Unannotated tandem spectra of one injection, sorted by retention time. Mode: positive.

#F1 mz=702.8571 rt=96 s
* mz = 117.986 | int = 17
* mz = 175.034 | int = 999
* mz = 176.038 | int = 93
* mz = 176.079 | int = 14
* mz = 193.044 | int = 38
* mz = 204.059 | int = 72
* mz = 236.034 | int = 35
* mz = 268.055 | int = 12
* mz = 269.054 | int = 14
* mz = 286.067 | int = 10
* mz = 327.079 | int = 102
* mz = 328.081 | int = 26
* mz = 333.180 | int = 13
* mz = 334.144 | int = 11
* mz = 349.062 | int = 20
* mz = 350.101 | int = 16
* mz = 356.102 | int = 24
* mz = 366.109 | int = 14
* mz = 367.106 | int = 11
* mz = 384.093 | int = 10
* mz = 385.127 | int = 31
* mz = 395.068 | int = 25
* mz = 396.101 | int = 11
* mz = 411.130 | int = 13
* mz = 439.068 | int = 11
* mz = 469.013 | int = 17
* mz = 473.104 | int = 18
* mz = 479.122 | int = 172
* mz = 480.124 | int = 49
* mz = 508.151 | int = 11
* mz = 518.109 | int = 10
* mz = 526.096 | int = 14
* mz = 532.197 | int = 10
* mz = 631.169 | int = 24
* mz = 639.287 | int = 11
* mz = 698.183 | int = 11

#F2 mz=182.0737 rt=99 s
* mz = 96.066 | int = 301
* mz = 97.967 | int = 479
* mz = 99.042 | int = 150
* mz = 100.940 | int = 260
* mz = 101.002 | int = 999
* mz = 107.059 | int = 383
* mz = 108.083 | int = 335
* mz = 109.074 | int = 178
* mz = 110.072 | int = 171
* mz = 111.077 | int = 246
* mz = 115.052 | int = 240
* mz = 117.058 | int = 150
* mz = 121.075 | int = 171
* mz = 122.082 | int = 246
* mz = 122.095 | int = 192
* mz = 123.069 | int = 144
* mz = 123.104 | int = 150
* mz = 124.038 | int = 260
* mz = 124.058 | int = 171
* mz = 125.066 | int = 267
* mz = 129.071 | int = 287
* mz = 132.084 | int = 150
* mz = 133.073 | int = 465
* mz = 135.091 | int = 253
* mz = 136.074 | int = 329
* mz = 136.099 | int = 178
* mz = 137.105 | int = 212
* mz = 138.055 | int = 192
* mz = 139.047 | int = 219
* mz = 140.058 | int = 144
* mz = 143.074 | int = 212
* mz = 144.073 | int = 144
* mz = 151.085 | int = 356
* mz = 163.124 | int = 267
* mz = 164.079 | int = 171
* mz = 164.107 | int = 192

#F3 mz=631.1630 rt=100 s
* mz = 175.034 | int = 999
* mz = 176.037 | int = 66
* mz = 193.046 | int = 11
* mz = 204.061 | int = 16
* mz = 327.079 | int = 112
* mz = 328.081 | int = 12
* mz = 479.124 | int = 156
* mz = 480.129 | int = 24

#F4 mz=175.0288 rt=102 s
* mz = 95.060 | int = 604
* mz = 96.067 | int = 54
* mz = 97.006 | int = 46
* mz = 99.012 | int = 86
* mz = 101.003 | int = 211
* mz = 101.921 | int = 39
* mz = 103.052 | int = 86
* mz = 104.048 | int = 88
* mz = 105.032 | int = 57
* mz = 106.069 | int = 39
* mz = 107.074 | int = 42
* mz = 109.075 | int = 95
* mz = 110.083 | int = 825
* mz = 111.085 | int = 64
* mz = 111.985 | int = 76
* mz = 114.042 | int = 51
* mz = 115.052 | int = 51
* mz = 117.069 | int = 66
* mz = 118.064 | int = 51
* mz = 123.092 | int = 999
* mz = 124.016 | int = 39
* mz = 124.097 | int = 201
* mz = 127.062 | int = 42
* mz = 128.061 | int = 66
* mz = 130.065 | int = 300
* mz = 132.062 | int = 44
* mz = 136.073 | int = 56
* mz = 136.100 | int = 44
* mz = 143.069 | int = 42
* mz = 143.982 | int = 44
* mz = 146.068 | int = 74
* mz = 148.114 | int = 71
* mz = 156.059 | int = 42
* mz = 157.079 | int = 93
* mz = 171.096 | int = 204
* mz = 173.035 | int = 40

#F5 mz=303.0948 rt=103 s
* mz = 102.090 | int = 34
* mz = 102.929 | int = 157
* mz = 103.020 | int = 43
* mz = 105.069 | int = 56
* mz = 106.061 | int = 31
* mz = 110.071 | int = 37
* mz = 112.039 | int = 35
* mz = 112.112 | int = 61
* mz = 114.094 | int = 34
* mz = 118.991 | int = 39
* mz = 120.939 | int = 73
* mz = 123.090 | int = 30
* mz = 128.034 | int = 35
* mz = 129.048 | int = 42
* mz = 130.090 | int = 37
* mz = 130.936 | int = 93
* mz = 130.961 | int = 89
* mz = 132.101 | int = 74
* mz = 133.007 | int = 37
* mz = 133.076 | int = 31
* mz = 134.956 | int = 184
* mz = 136.062 | int = 999
* mz = 137.064 | int = 339
* mz = 140.066 | int = 76
* mz = 151.085 | int = 60
* mz = 159.949 | int = 31
* mz = 167.081 | int = 31
* mz = 175.035 | int = 80
* mz = 176.968 | int = 36
* mz = 182.081 | int = 40
* mz = 185.069 | int = 46
* mz = 186.039 | int = 37
* mz = 192.961 | int = 71
* mz = 195.091 | int = 47
* mz = 197.114 | int = 32
* mz = 202.959 | int = 31

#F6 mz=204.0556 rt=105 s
* mz = 97.967 | int = 87
* mz = 102.044 | int = 73
* mz = 103.052 | int = 130
* mz = 107.059 | int = 123
* mz = 114.043 | int = 123
* mz = 115.053 | int = 670
* mz = 116.059 | int = 66
* mz = 117.055 | int = 340
* mz = 118.064 | int = 999
* mz = 119.068 | int = 123
* mz = 120.064 | int = 89
* mz = 122.094 | int = 89
* mz = 127.053 | int = 198
* mz = 128.051 | int = 71
* mz = 130.064 | int = 316
* mz = 131.050 | int = 168
* mz = 132.080 | int = 155
* mz = 133.075 | int = 68
* mz = 142.065 | int = 329
* mz = 143.072 | int = 389
* mz = 144.081 | int = 353
* mz = 145.081 | int = 92
* mz = 146.059 | int = 547
* mz = 155.059 | int = 162
* mz = 156.082 | int = 165
* mz = 159.043 | int = 102
* mz = 159.093 | int = 94
* mz = 162.061 | int = 74
* mz = 165.069 | int = 108
* mz = 170.061 | int = 146
* mz = 178.077 | int = 167
* mz = 188.071 | int = 102
* mz = 189.068 | int = 118
* mz = 190.078 | int = 207
* mz = 191.080 | int = 71
* mz = 202.079 | int = 220

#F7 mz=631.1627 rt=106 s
* mz = 102.054 | int = 15
* mz = 146.020 | int = 15
* mz = 147.113 | int = 22
* mz = 163.100 | int = 15
* mz = 164.922 | int = 31
* mz = 175.034 | int = 999
* mz = 176.036 | int = 82
* mz = 177.042 | int = 17
* mz = 180.899 | int = 16
* mz = 204.063 | int = 31
* mz = 205.062 | int = 19
* mz = 218.081 | int = 16
* mz = 234.078 | int = 16
* mz = 236.028 | int = 20
* mz = 282.043 | int = 19
* mz = 293.160 | int = 16
* mz = 302.132 | int = 16
* mz = 305.122 | int = 24
* mz = 309.085 | int = 16
* mz = 315.161 | int = 15
* mz = 327.079 | int = 113
* mz = 328.088 | int = 19
* mz = 349.263 | int = 18
* mz = 351.977 | int = 16
* mz = 355.949 | int = 15
* mz = 381.183 | int = 15
* mz = 385.027 | int = 18
* mz = 386.172 | int = 17
* mz = 417.101 | int = 15
* mz = 441.295 | int = 34
* mz = 447.220 | int = 16
* mz = 479.125 | int = 204
* mz = 480.127 | int = 21
* mz = 481.124 | int = 27
* mz = 578.234 | int = 17
* mz = 631.168 | int = 15

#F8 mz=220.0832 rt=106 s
* mz = 95.049 | int = 138
* mz = 101.002 | int = 32
* mz = 103.053 | int = 128
* mz = 103.935 | int = 36
* mz = 104.049 | int = 40
* mz = 105.042 | int = 33
* mz = 107.048 | int = 67
* mz = 115.055 | int = 46
* mz = 118.064 | int = 67
* mz = 119.012 | int = 30
* mz = 119.048 | int = 312
* mz = 120.080 | int = 46
* mz = 121.066 | int = 33
* mz = 121.076 | int = 31
* mz = 121.939 | int = 29
* mz = 123.043 | int = 267
* mz = 123.088 | int = 29
* mz = 126.037 | int = 165
* mz = 128.053 | int = 31
* mz = 130.066 | int = 34
* mz = 131.051 | int = 31
* mz = 133.076 | int = 40
* mz = 136.075 | int = 999
* mz = 147.043 | int = 67
* mz = 147.092 | int = 108
* mz = 158.060 | int = 108
* mz = 159.046 | int = 93
* mz = 165.055 | int = 165
* mz = 172.043 | int = 55
* mz = 174.060 | int = 43
* mz = 177.101 | int = 29
* mz = 189.070 | int = 98
* mz = 190.076 | int = 79
* mz = 191.085 | int = 551
* mz = 192.091 | int = 176
* mz = 193.094 | int = 43

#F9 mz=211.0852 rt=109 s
* mz = 98.059 | int = 37
* mz = 98.094 | int = 13
* mz = 102.929 | int = 11
* mz = 110.083 | int = 12
* mz = 114.091 | int = 22
* mz = 120.079 | int = 16
* mz = 121.075 | int = 62
* mz = 122.081 | int = 10
* mz = 125.026 | int = 17
* mz = 129.070 | int = 25
* mz = 130.086 | int = 15
* mz = 132.079 | int = 49
* mz = 133.065 | int = 34
* mz = 136.100 | int = 52
* mz = 137.103 | int = 16
* mz = 150.090 | int = 127
* mz = 151.092 | int = 16
* mz = 151.122 | int = 999
* mz = 152.125 | int = 95
* mz = 153.129 | int = 12
* mz = 154.072 | int = 12
* mz = 165.138 | int = 21
* mz = 166.088 | int = 20
* mz = 169.079 | int = 47
* mz = 174.092 | int = 18
* mz = 181.097 | int = 14
* mz = 183.111 | int = 12
* mz = 183.150 | int = 27
* mz = 186.103 | int = 14
* mz = 192.103 | int = 54
* mz = 193.134 | int = 575
* mz = 194.137 | int = 71
* mz = 209.127 | int = 15
* mz = 211.089 | int = 91

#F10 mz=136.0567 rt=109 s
* mz = 95.048 | int = 462
* mz = 95.948 | int = 60
* mz = 96.042 | int = 80
* mz = 105.046 | int = 120
* mz = 107.046 | int = 71
* mz = 108.064 | int = 71
* mz = 109.052 | int = 126
* mz = 110.058 | int = 83
* mz = 110.089 | int = 63
* mz = 111.041 | int = 40
* mz = 118.061 | int = 57
* mz = 119.034 | int = 999
* mz = 120.035 | int = 83
* mz = 121.027 | int = 765
* mz = 122.031 | int = 240
* mz = 123.852 | int = 31
* mz = 136.060 | int = 331

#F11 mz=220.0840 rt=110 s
* mz = 95.047 | int = 71
* mz = 101.005 | int = 41
* mz = 103.053 | int = 193
* mz = 106.065 | int = 59
* mz = 107.047 | int = 49
* mz = 115.053 | int = 76
* mz = 118.065 | int = 71
* mz = 119.049 | int = 334
* mz = 120.078 | int = 124
* mz = 122.079 | int = 68
* mz = 123.043 | int = 165
* mz = 126.037 | int = 92
* mz = 128.070 | int = 45
* mz = 130.064 | int = 48
* mz = 131.047 | int = 135
* mz = 131.062 | int = 41
* mz = 136.075 | int = 742
* mz = 143.049 | int = 66
* mz = 144.045 | int = 61
* mz = 147.042 | int = 63
* mz = 147.090 | int = 122
* mz = 158.061 | int = 346
* mz = 159.045 | int = 141
* mz = 159.065 | int = 68
* mz = 164.059 | int = 65
* mz = 165.057 | int = 64
* mz = 165.069 | int = 101
* mz = 172.040 | int = 45
* mz = 172.097 | int = 48
* mz = 175.089 | int = 55
* mz = 177.104 | int = 44
* mz = 189.070 | int = 182
* mz = 190.076 | int = 147
* mz = 191.085 | int = 999
* mz = 192.092 | int = 355
* mz = 193.097 | int = 165

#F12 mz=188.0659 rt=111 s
* mz = 97.077 | int = 33
* mz = 97.991 | int = 21
* mz = 98.059 | int = 769
* mz = 99.062 | int = 58
* mz = 102.054 | int = 149
* mz = 104.052 | int = 999
* mz = 107.058 | int = 21
* mz = 115.019 | int = 25
* mz = 115.054 | int = 34
* mz = 116.049 | int = 393
* mz = 117.032 | int = 31
* mz = 117.056 | int = 99
* mz = 118.064 | int = 75
* mz = 119.073 | int = 29
* mz = 123.066 | int = 25
* mz = 128.031 | int = 29
* mz = 130.064 | int = 99
* mz = 132.080 | int = 27
* mz = 133.031 | int = 336
* mz = 134.033 | int = 34
* mz = 134.058 | int = 23
* mz = 136.097 | int = 34
* mz = 138.056 | int = 50
* mz = 142.031 | int = 26
* mz = 143.072 | int = 55
* mz = 144.044 | int = 585
* mz = 144.065 | int = 295
* mz = 144.114 | int = 22
* mz = 145.048 | int = 108
* mz = 146.061 | int = 84
* mz = 149.096 | int = 27
* mz = 150.056 | int = 111
* mz = 159.093 | int = 23
* mz = 162.055 | int = 361
* mz = 169.076 | int = 31
* mz = 172.037 | int = 23

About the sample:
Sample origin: Photorhabdus or Xenorhabdus
Instrument: impact
Preparation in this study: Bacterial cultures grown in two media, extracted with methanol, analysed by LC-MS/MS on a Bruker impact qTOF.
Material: bacterial culture extract
Extract: methanol
Method: Bruker impact qTOF LC-MS/MS
Title: PhotoXeno Thai screen
Tags: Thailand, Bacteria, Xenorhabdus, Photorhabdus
